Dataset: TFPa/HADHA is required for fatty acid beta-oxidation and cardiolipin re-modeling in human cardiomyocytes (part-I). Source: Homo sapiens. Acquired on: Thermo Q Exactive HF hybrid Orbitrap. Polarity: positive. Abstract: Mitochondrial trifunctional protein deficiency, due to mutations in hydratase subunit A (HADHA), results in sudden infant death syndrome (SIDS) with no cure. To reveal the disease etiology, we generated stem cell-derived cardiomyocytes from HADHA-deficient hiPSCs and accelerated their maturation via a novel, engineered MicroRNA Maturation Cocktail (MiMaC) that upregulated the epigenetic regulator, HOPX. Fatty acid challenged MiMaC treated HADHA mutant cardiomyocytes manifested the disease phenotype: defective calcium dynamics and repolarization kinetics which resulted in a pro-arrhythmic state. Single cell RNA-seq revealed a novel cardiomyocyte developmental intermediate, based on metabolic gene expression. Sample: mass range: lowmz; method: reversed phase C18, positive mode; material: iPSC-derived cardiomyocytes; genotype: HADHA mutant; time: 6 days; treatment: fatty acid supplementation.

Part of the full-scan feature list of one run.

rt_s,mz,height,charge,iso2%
218,196.8650,1.5e5,-,-
218,144.1383,9.9e4,-,-
218,324.2282,6.0e4,-,-
219,130.1532,1.1e5,-,-
219,279.0936,8.8e4,-,-
220,360.3234,2.1e5,-,-
220,149.0162,1.2e5,-,-
220,210.3124,1.2e5,-,-
220,214.0666,1.1e5,-,-
220,151.0274,1.1e5,-,-
220,214.9508,9.2e4,-,-
220,159.0266,5.9e4,-,-
220,217.9693,1.3e5,-,-
220,266.8494,5.1e4,-,-
221,520.4358,1.0e5,-,-
221,167.0126,5.0e4,-,-
221,465.3767,1.5e5,-,-
221,454.2925,1.4e5,-,-
221,372.7380,7.9e4,-,-
222,196.1785,1.5e5,-,-
222,152.9471,6.8e4,-,-
222,210.0841,6.7e4,-,-
222,196.1591,1.8e5,-,-
222,130.1533,1.3e5,-,-
222,213.2288,1.2e5,-,-
222,214.9552,1.1e5,-,-
222,205.0802,5.0e4,-,-
223,279.1409,1.5e5,-,-
223,222.8888,9.9e4,-,-
223,614.4084,1.5e5,-,-
223,279.1450,1.5e5,-,-
223,301.1945,1.4e5,-,-
223,186.0541,1.2e5,-,-
223,237.0763,1.2e5,-,-
224,190.0499,1.2e5,-,-
224,368.2704,1.1e5,-,-
224,572.3616,9.2e4,-,-
224,228.1961,8.3e4,-,-
224,243.9416,7.8e4,-,-
225,208.8910,1.5e5,-,-
226,314.7792,1.3e5,-,-
226,139.0478,1.2e5,-,-
226,420.3189,1.8e5,-,-
226,130.1644,1.6e5,-,-
226,342.1677,1.5e5,-,-
226,506.4203,1.5e5,-,-
226,336.8513,8.5e4,-,-
227,553.4073,1.7e5,1,-
227,480.3955,1.2e5,-,-
227,350.3415,1.1e5,-,-
227,190.0499,9.2e4,-,-
227,265.1435,1.6e5,-,-
227,214.9520,1.3e5,-,-
227,156.9484,6.8e4,-,-
227,130.1675,6.4e4,-,-
228,372.7380,7.4e4,-,-
228,214.0336,1.4e5,-,-
228,442.3009,1.3e5,-,-
228,213.2325,1.1e5,-,-
228,220.0510,7.1e4,-,-
228,284.9102,4.9e4,-,-
228,332.8401,4.6e4,-,-
228,218.1207,1.2e5,-,-
228,258.1154,4.7e4,-,-
229,214.0706,2.4e5,-,-
229,214.1120,1.3e5,-,-
229,149.0304,1.2e5,-,-
229,279.1451,1.1e5,-,-
229,136.0215,8.8e4,-,-
229,416.2147,5.2e4,-,-
229,548.4518,5.0e4,-,-
230,196.1800,2.0e5,-,-
230,362.0176,7.2e4,-,-
231,217.9667,1.2e5,-,-
231,198.1960,1.0e5,-,-
231,250.8041,8.7e4,-,-
232,142.0039,1.7e5,-,-
232,142.9386,1.0e5,-,-
232,214.1161,1.1e5,-,-
233,214.9534,1.3e5,-,-
233,149.0163,1.3e5,-,-
233,144.1382,9.7e4,-,-
233,130.1666,5.6e4,-,-
233,572.3618,4.7e4,-,-
233,196.1588,1.7e5,-,-
233,200.1919,1.6e5,-,-
233,130.1532,1.4e5,-,-
234,279.1410,1.5e5,-,-
234,237.1709,8.2e4,-,-
234,142.9964,1.4e5,-,-
234,214.0303,9.8e4,-,-
234,280.8901,8.9e4,-,-
234,351.9883,8.4e4,-,-
234,159.0266,6.5e4,-,-
234,156.1383,4.9e4,-,-
235,190.0498,1.1e5,-,-
236,252.0455,1.4e5,-,-
236,178.0950,1.3e5,-,-
236,227.2065,1.2e5,-,-
236,205.0804,5.9e4,-,-
236,258.8181,1.1e5,-,-
236,179.1431,9.1e4,-,-
236,297.2899,7.9e4,-,-
236,197.1783,5.2e4,-,-
237,411.3403,8.4e4,-,-
237,210.3118,1.2e5,-,-
238,214.1475,1.6e5,-,-
238,258.1154,9.0e4,-,-
238,196.1595,1.9e5,-,-
238,149.0165,1.3e5,-,-
238,276.1983,9.0e4,-,-
239,279.1769,1.8e5,-,-
239,266.8496,8.7e4,-,-
239,264.8525,8.3e4,-,-
239,232.1137,5.1e4,-,-
239,315.2104,4.7e4,-,-
239,279.1451,1.2e5,-,-
239,178.1227,9.4e4,-,-
239,247.1665,1.6e5,-,-
239,282.2795,6.8e4,-,-
240,213.2312,1.9e5,-,-
240,214.9543,1.8e5,-,-
240,391.2988,5.5e4,-,-
241,214.1240,8.2e4,-,-
241,210.3157,1.3e5,-,-
241,210.9060,1.1e5,-,-
242,149.0307,1.0e5,-,-
242,136.1122,4.7e4,-,-
242,190.1224,8.4e4,-,-
242,188.0618,8.1e4,-,-
243,214.0705,2.4e5,-,-
243,614.4082,1.4e5,-,-
243,186.1854,9.4e4,-,-
243,342.1677,1.6e5,-,-
243,184.1445,1.0e5,-,-
243,185.1149,1.0e5,-,-
243,281.8426,9.7e4,-,-
243,192.0735,8.4e4,-,-
244,465.3764,7.4e4,-,-
244,410.8561,7.2e4,-,-
244,279.1409,1.5e5,-,-
244,277.9102,8.5e4,-,-
244,372.7384,7.5e4,-,-
244,157.1698,7.2e4,-,-
245,670.4676,8.9e4,-,-
245,450.3576,6.7e4,-,-
246,130.1534,1.4e5,-,-
246,178.0950,1.2e5,-,-
246,214.1449,9.3e4,-,-
247,213.2318,1.6e5,-,-
247,220.0510,8.8e4,-,-
247,232.1140,4.9e4,-,-
247,197.1676,1.1e5,-,-
247,151.0304,5.3e4,-,-
248,130.1534,1.2e5,-,-
248,352.3572,1.1e5,-,-
248,190.8479,8.4e4,-,-
248,196.1560,6.2e4,-,-
248,205.0804,5.8e4,-,-
248,210.0841,8.4e4,-,-
249,190.0499,1.2e5,-,-
249,140.1434,6.4e4,-,-
249,283.8397,1.1e5,-,-
249,280.8380,6.8e4,-,-
249,170.0272,7.5e4,-,-
249,297.2899,7.3e4,-,-
251,294.9390,6.6e4,-,-
251,140.9961,5.8e4,-,-
251,213.2310,1.8e5,-,-
251,214.9531,1.8e5,-,-
251,913.4096,1.4e5,-,-
251,301.1945,1.3e5,-,-
251,427.3778,9.1e4,-,-
251,438.3483,8.7e4,-,-
252,907.3275,2.3e5,1,-
252,352.8974,1.0e5,-,-
252,474.4155,9.5e4,-,-
252,454.2929,8.3e4,-,-
252,480.3945,8.1e4,-,-
252,362.0174,4.7e4,-,-
252,266.8495,8.0e4,-,-
253,444.4046,1.1e5,-,-
253,214.0308,1.2e5,-,-
253,420.8846,7.4e4,-,-
254,429.3726,1.1e5,-,-
254,214.1154,8.9e4,-,-
254,196.1447,1.3e5,-,-
254,214.1122,1.1e5,-,-
254,332.8400,7.2e4,-,-
254,214.0701,1.8e5,-,-
254,196.1612,1.7e5,-,-
254,469.3655,1.7e5,-,-
254,149.0302,1.3e5,-,-
254,198.1963,1.0e5,-,-
254,336.8517,8.7e4,-,-
254,472.4359,8.1e4,-,-
254,450.3591,7.0e4,-,-
254,199.1827,5.7e4,-,-
254,205.0805,5.5e4,-,-
254,280.8901,4.9e4,-,-
255,151.0275,1.1e5,-,-
255,214.1493,8.7e4,-,-
255,232.1137,5.4e4,-,-
255,254.8238,1.6e5,-,-
255,353.2662,1.3e5,-,-
255,172.1333,6.8e4,-,-
256,214.0322,1.6e5,-,-
256,227.2065,1.1e5,-,-
256,188.0617,8.5e4,-,-
256,250.8037,8.0e4,-,-
256,449.3593,8.7e4,-,-
257,196.1593,1.8e5,-,-
257,130.1534,1.3e5,-,-
257,297.2899,5.1e4,-,-
257,214.0627,9.4e4,-,-
257,220.0510,7.9e4,-,-
258,214.1085,1.8e5,-,-
258,244.1910,4.7e4,-,-
258,214.9557,1.9e5,-,-
258,159.0266,6.2e4,-,-
259,214.0696,1.8e5,-,-
259,258.1497,1.1e5,-,-
259,132.1657,9.9e4,-,-
259,228.2323,7.5e4,-,-
259,146.1539,7.2e4,-,-
259,469.3284,6.9e4,-,-
260,929.5109,1.0e5,-,-
260,222.8791,1.0e5,-,-
260,210.0841,8.4e4,-,-
260,902.5736,1.2e5,1,-
260,192.0734,7.6e4,-,-
261,907.5298,1.2e5,-,-
261,139.0478,1.0e5,-,-
261,625.5183,9.3e4,-,-
261,615.4108,7.4e4,-,-
261,430.2438,7.0e4,-,-
261,156.9485,6.7e4,-,-
262,730.5375,1.0e5,-,-
262,128.9535,7.9e4,-,-
262,284.9101,7.3e4,-,-
262,194.1487,4.7e4,-,-
262,214.0705,1.7e5,-,-
262,214.9521,1.1e5,-,-
263,214.1490,1.1e5,-,-
263,210.3137,1.4e5,-,-
263,220.0511,8.1e4,-,-
263,400.8269,8.1e4,-,-
263,142.0038,2.0e5,-,-
263,279.1449,1.5e5,-,-
263,252.0455,1.5e5,-,-
263,213.1910,1.4e5,-,-
263,218.1208,1.2e5,-,-
263,237.0759,1.1e5,-,-
264,228.1961,7.3e4,-,-
264,326.2230,1.3e5,-,-
264,346.8806,8.7e4,-,-
264,268.8643,8.6e4,-,-
264,140.9036,7.0e4,-,-
265,196.1802,2.0e5,-,-
265,258.1154,6.9e4,-,-
265,137.0710,5.1e4,-,-
265,192.0735,4.8e4,-,-
266,196.1590,1.7e5,-,-
266,223.8837,9.6e4,-,-
266,276.1986,9.5e4,-,-
266,448.3506,8.5e4,-,-
266,188.0614,6.8e4,-,-
266,174.1275,4.9e4,-,-
267,214.0671,1.4e5,-,-
267,214.1449,1.4e5,-,-
267,130.1533,1.4e5,-,-
267,149.0164,1.2e5,-,-
267,138.9065,9.7e4,-,-
267,274.8812,9.2e4,-,-
267,196.1561,6.8e4,-,-
267,324.2271,6.3e4,-,-
267,217.9706,1.2e5,-,-
267,170.1174,9.1e4,-,-
268,213.2320,1.6e5,-,-
268,580.2956,1.2e5,-,-
269,214.1121,1.0e5,-,-
269,531.4077,8.1e4,-,-
269,159.0264,6.7e4,-,-
269,197.1676,1.0e5,-,-
269,218.1515,9.5e4,-,-
270,151.0964,1.1e5,-,-
270,150.0232,5.2e4,-,-
270,247.1665,1.7e5,-,-
271,756.5524,8.9e4,1,-
271,324.8078,7.4e4,-,-
272,342.1676,1.7e5,-,-
272,130.1647,1.5e5,-,-
272,149.0301,1.1e5,-,-
272,318.1181,1.0e5,-,-
272,441.2972,7.9e4,-,-
272,512.5034,1.5e5,-,-
272,806.5689,1.4e5,-,-
272,210.0840,1.1e5,-,-
272,136.0216,7.4e4,-,-
273,196.8650,1.2e5,-,-
273,210.3147,1.5e5,-,-
273,214.0671,1.4e5,-,-
273,130.1532,1.4e5,-,-
274,214.0705,1.7e5,-,-
274,217.9673,1.4e5,-,-
274,128.9535,4.6e4,-,-
274,782.5693,1.7e5,1,-
274,222.8887,8.9e4,-,-
274,514.2230,4.8e4,-,-
274,415.2724,1.3e5,-,-
274,172.1332,5.0e4,-,-
275,214.0313,1.7e5,-,-
275,239.1488,9.3e4,-,-
275,232.1139,6.3e4,-,-
275,374.7352,4.8e4,-,-
275,130.1661,1.3e5,-,-
275,279.0936,9.0e4,-,-
276,213.2322,1.3e5,-,-
276,339.2895,1.0e5,-,-
276,284.9102,8.1e4,-,-
276,308.2074,8.2e4,-,-
276,339.2364,7.8e4,-,-
277,214.9530,1.3e5,-,-
277,797.5292,8.0e4,-,-
277,136.0871,4.7e4,-,-
278,187.1262,1.1e5,-,-
278,220.0510,8.9e4,-,-
278,783.5147,1.4e5,-,-
278,730.5375,1.4e5,-,-
278,170.1174,7.8e4,-,-
278,756.5531,2.3e5,1,-
278,163.1296,5.8e4,-,-
279,130.1653,1.8e5,-,-
279,227.2065,1.1e5,-,-
279,138.1277,1.0e5,-,-
279,239.2247,1.2e5,-,-
279,698.4989,1.1e5,-,-
279,144.1383,9.8e4,-,-
279,268.8643,6.1e4,-,-
280,279.1451,1.7e5,-,-
280,218.0843,1.4e5,-,-
280,252.0455,1.3e5,-,-
280,410.8565,7.7e4,-,-
280,214.0557,7.0e4,-,-
281,142.0039,2.1e5,-,-
281,149.0163,1.5e5,-,-
281,130.1535,1.4e5,-,-
281,213.2298,1.3e5,-,-
281,214.1121,1.1e5,-,-
281,303.1469,2.3e5,-,-
281,139.0478,9.3e4,-,-
281,806.5680,7.9e4,-,-
281,280.8899,6.3e4,-,-
281,222.8889,5.1e4,-,-
282,214.1447,1.1e5,-,-
282,196.1802,1.9e5,-,-
282,196.8651,1.5e5,-,-
283,158.9641,1.2e5,-,-
283,213.2327,1.2e5,-,-
283,782.5677,1.0e5,-,-
283,372.7381,9.0e4,-,-
283,266.8496,7.4e4,-,-
283,214.0706,1.8e5,-,-
283,326.2230,1.7e5,-,-
283,214.9518,1.2e5,-,-
283,728.5199,8.6e4,-,-
283,448.3502,8.0e4,-,-
284,218.9198,2.3e5,-,-
284,206.8938,2.2e5,-,-
284,149.0301,1.4e5,-,-
284,196.1446,1.2e5,-,-
284,184.1444,1.1e5,-,-
284,324.2281,8.3e4,-,-
284,282.1678,5.2e4,-,-
284,362.9262,4.9e4,-,-
284,279.1770,2.4e5,-,-
284,419.3151,1.4e5,-,-
284,460.2694,1.2e5,-,-
284,729.5903,1.1e5,-,-
284,353.2660,1.0e5,-,-
284,149.0288,8.6e4,-,-
285,381.2972,1.7e5,-,-
285,178.0951,1.3e5,-,-
285,140.0682,1.0e5,-,-
285,280.8903,8.0e4,-,-
285,356.9095,7.8e4,-,-
285,410.8561,4.8e4,-,-
285,243.9416,9.1e4,-,-
285,465.3767,8.0e4,-,-
285,223.8837,7.0e4,-,-
286,185.1149,1.1e5,-,-
286,214.1160,1.0e5,-,-
286,214.0622,9.4e4,-,-
286,144.9821,5.1e4,-,-
286,189.0732,1.1e5,-,-
286,264.8526,5.1e4,-,-
287,190.0499,1.2e5,-,-
287,130.1546,8.9e4,-,-
287,228.1960,7.9e4,-,-
288,192.0735,4.9e4,-,-
